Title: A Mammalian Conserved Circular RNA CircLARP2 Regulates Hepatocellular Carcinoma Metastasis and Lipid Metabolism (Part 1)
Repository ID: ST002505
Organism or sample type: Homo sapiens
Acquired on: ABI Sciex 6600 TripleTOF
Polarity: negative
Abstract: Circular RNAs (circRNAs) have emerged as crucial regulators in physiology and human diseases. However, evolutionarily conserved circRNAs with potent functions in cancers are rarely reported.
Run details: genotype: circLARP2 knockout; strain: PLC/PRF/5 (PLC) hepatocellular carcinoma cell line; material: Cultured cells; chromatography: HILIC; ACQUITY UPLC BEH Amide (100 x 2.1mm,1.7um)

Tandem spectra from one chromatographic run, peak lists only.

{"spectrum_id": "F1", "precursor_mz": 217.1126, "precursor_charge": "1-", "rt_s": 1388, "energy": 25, "productMz": [175.0649, 148.9565, 146.9608, 96.9594, 127.8695, 217.1123, 170.8833, 159.8602, 133.0180, 213.8062, 87.0079, 115.9195, 148.9465, 154.8981, 120.9616], "RelativeIntensity": [100, 29, 27, 27, 25, 25, 17, 17, 15, 15, 8, 8, 7, 6, 6]}

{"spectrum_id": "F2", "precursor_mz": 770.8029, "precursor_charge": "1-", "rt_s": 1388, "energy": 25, "productMz": [112.9849, 304.9162, 768.8621, 278.9160, 382.8737, 301.9066, 164.9789], "RelativeIntensity": [100, 77, 72, 64, 61, 57, 49]}

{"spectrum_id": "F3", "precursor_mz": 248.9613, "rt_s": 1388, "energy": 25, "productMz": [112.9849, 180.9100, 198.9209, 180.9729, 136.9319, 152.9168], "RelativeIntensity": [100, 57, 5, 3, 2, 2]}

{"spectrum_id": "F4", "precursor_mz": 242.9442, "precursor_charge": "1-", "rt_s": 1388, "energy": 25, "productMz": [174.9559, 146.9608], "RelativeIntensity": [100, 26]}

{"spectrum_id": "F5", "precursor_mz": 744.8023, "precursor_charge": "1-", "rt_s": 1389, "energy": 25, "productMz": [112.9850, 404.8648, 472.8495, 540.8458, 475.9652, 242.9444], "RelativeIntensity": [100, 62, 60, 49, 39, 38]}

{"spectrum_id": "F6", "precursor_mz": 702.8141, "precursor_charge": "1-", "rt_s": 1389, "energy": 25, "productMz": [112.9849, 304.9159, 294.8900, 174.9565, 278.9151, 346.9060, 498.7890, 575.6287, 362.0079, 144.9204], "RelativeIntensity": [100, 84, 79, 74, 51, 48, 39, 37, 35, 35]}

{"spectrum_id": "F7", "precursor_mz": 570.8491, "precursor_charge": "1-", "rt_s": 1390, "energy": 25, "productMz": [304.9150, 174.9560, 434.8742, 366.9005, 288.9374, 553.4617, 262.7828, 230.9261, 275.7349, 352.8755, 370.8759], "RelativeIntensity": [100, 31, 31, 4, 4, 4, 3, 3, 3, 3, 3]}

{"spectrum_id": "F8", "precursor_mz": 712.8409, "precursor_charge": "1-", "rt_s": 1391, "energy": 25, "productMz": [304.9153, 174.9559, 112.9850, 372.9041, 440.8320, 508.8226, 215.9796, 242.9445, 396.1658], "RelativeIntensity": [100, 22, 17, 17, 15, 13, 9, 6, 6]}

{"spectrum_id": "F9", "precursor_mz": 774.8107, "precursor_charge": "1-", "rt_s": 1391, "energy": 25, "productMz": [434.8741, 304.9159, 112.9850, 174.9559, 482.2424, 228.7550, 329.2458, 338.2897, 158.1238], "RelativeIntensity": [100, 88, 36, 27, 17, 16, 15, 14, 13]}

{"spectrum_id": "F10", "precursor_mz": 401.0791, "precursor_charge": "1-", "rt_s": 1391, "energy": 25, "productMz": [112.9855, 331.1118, 357.0904, 264.9381, 313.1006, 174.9559, 264.8756, 248.9048, 304.8720, 298.9417, 229.8203, 169.0001, 110.9497, 264.7288, 108.9257, 124.0379], "RelativeIntensity": [100, 88, 75, 53, 50, 40, 39, 35, 26, 24, 22, 20, 20, 20, 19, 18]}

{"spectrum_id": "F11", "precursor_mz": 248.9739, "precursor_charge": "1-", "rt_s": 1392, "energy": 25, "productMz": [248.9741, 112.9849, 180.9099, 198.9237, 180.9733, 136.9320, 220.9117], "RelativeIntensity": [100, 79, 40, 3, 2, 2, 2]}

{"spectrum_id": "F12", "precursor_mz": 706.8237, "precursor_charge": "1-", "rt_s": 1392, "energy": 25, "productMz": [304.9156, 434.8742, 112.9848, 174.9561, 216.9216, 502.8607, 201.0893, 199.1379, 440.8274, 103.8981], "RelativeIntensity": [100, 79, 30, 29, 13, 9, 8, 8, 8, 8]}

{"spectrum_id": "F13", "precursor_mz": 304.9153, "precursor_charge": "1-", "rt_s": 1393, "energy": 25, "productMz": [174.9559, 146.9608, 304.9153], "RelativeIntensity": [100, 17, 3]}

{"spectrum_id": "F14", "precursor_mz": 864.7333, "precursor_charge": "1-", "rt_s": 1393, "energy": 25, "productMz": [112.9846, 680.7208, 288.8092, 228.8201, 325.1220], "RelativeIntensity": [100, 74, 73, 72, 70]}

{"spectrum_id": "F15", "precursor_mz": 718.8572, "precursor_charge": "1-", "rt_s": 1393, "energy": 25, "productMz": [242.9443, 112.9853, 301.9018, 174.9564, 378.8627, 446.8494, 304.9170, 310.9310, 133.9562, 378.9182, 129.9752, 170.0542], "RelativeIntensity": [100, 74, 63, 61, 56, 51, 47, 43, 31, 30, 30, 30]}

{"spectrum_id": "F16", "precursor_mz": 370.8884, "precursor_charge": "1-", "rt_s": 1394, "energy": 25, "productMz": [166.9241, 174.9561, 234.9131, 214.7975, 188.9083, 363.8784], "RelativeIntensity": [100, 59, 34, 30, 16, 14]}

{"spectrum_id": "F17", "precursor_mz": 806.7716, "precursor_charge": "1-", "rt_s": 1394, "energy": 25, "productMz": [213.7624, 112.9849, 304.9142, 162.9713, 231.1879, 192.1669, 86.9930], "RelativeIntensity": [100, 66, 44, 34, 30, 29, 28]}

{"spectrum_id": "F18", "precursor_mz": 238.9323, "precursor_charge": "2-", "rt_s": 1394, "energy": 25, "productMz": [102.9560, 170.8836, 213.8038, 180.9119, 96.9594, 213.7808, 112.9853, 301.9467, 215.3140, 126.9045, 170.9437, 195.1405, 241.3919, 82.2496, 431.2903], "RelativeIntensity": [100, 27, 14, 14, 10, 9, 8, 8, 8, 7, 7, 7, 6, 6, 6]}

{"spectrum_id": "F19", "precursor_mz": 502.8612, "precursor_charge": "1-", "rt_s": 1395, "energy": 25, "productMz": [304.9149, 174.9561, 434.8741, 304.8764, 216.0436, 114.9040, 408.6579], "RelativeIntensity": [100, 56, 15, 6, 4, 4, 3]}

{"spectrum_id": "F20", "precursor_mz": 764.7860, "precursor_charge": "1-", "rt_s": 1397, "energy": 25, "productMz": [112.9849, 301.9482, 424.8506, 278.9148, 356.9278, 388.4753, 623.4756, 166.2064, 257.9465, 269.9850, 174.8148, 676.0205, 118.0621], "RelativeIntensity": [100, 59, 55, 41, 40, 39, 37, 37, 35, 35, 34, 33, 33]}

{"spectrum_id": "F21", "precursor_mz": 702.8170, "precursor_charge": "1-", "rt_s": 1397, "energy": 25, "productMz": [304.9164, 294.8883, 112.9848, 174.9569, 278.9164, 362.8836, 215.8077, 414.8922, 423.7177, 346.9075, 430.8673, 118.0848], "RelativeIntensity": [100, 99, 87, 57, 53, 37, 35, 35, 30, 30, 29, 29]}

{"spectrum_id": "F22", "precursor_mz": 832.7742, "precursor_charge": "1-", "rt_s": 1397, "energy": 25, "productMz": [190.7686, 196.6245, 408.8736, 424.8557], "RelativeIntensity": [100, 98, 96, 91]}

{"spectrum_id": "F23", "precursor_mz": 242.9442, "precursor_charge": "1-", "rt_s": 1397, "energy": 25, "productMz": [174.9559, 146.9608], "RelativeIntensity": [100, 26]}

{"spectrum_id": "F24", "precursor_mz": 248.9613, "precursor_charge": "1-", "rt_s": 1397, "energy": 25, "productMz": [112.9849, 180.9126, 198.9237, 180.9732], "RelativeIntensity": [100, 47, 4, 2]}

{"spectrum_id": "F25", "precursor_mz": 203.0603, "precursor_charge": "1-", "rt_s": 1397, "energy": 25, "productMz": [161.0129, 203.0602, 118.9656, 114.9377, 158.9983, 156.9996, 201.0455], "RelativeIntensity": [100, 22, 9, 6, 5, 3, 3]}

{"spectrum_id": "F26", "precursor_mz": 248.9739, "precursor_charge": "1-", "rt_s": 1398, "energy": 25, "productMz": [248.9740, 112.9849, 180.9126, 198.9211, 180.9735], "RelativeIntensity": [100, 85, 41, 4, 2]}

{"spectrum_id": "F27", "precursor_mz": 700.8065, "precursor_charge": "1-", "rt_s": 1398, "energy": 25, "productMz": [304.9151, 112.9851, 434.8763, 215.1345, 174.9567, 92.0635, 82.9376], "RelativeIntensity": [100, 47, 44, 32, 20, 13, 12]}

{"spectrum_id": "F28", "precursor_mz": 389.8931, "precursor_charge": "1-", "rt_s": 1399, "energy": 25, "productMz": [191.9463, 321.9036, 174.9560, 312.2704, 80.9462, 119.9443, 97.0933], "RelativeIntensity": [100, 40, 25, 25, 24, 23, 23]}

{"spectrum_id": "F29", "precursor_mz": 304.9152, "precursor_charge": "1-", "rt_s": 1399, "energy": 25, "productMz": [174.9559, 146.9608, 304.9151], "RelativeIntensity": [100, 17, 4]}

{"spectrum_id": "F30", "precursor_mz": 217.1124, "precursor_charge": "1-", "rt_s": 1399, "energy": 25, "productMz": [175.0650, 146.9610, 159.8599, 148.9592, 96.9592, 127.8697, 170.8839, 217.1123, 133.0180, 87.0078, 148.9471, 120.9619, 143.8759], "RelativeIntensity": [100, 32, 28, 24, 23, 21, 19, 18, 11, 9, 8, 7, 5]}
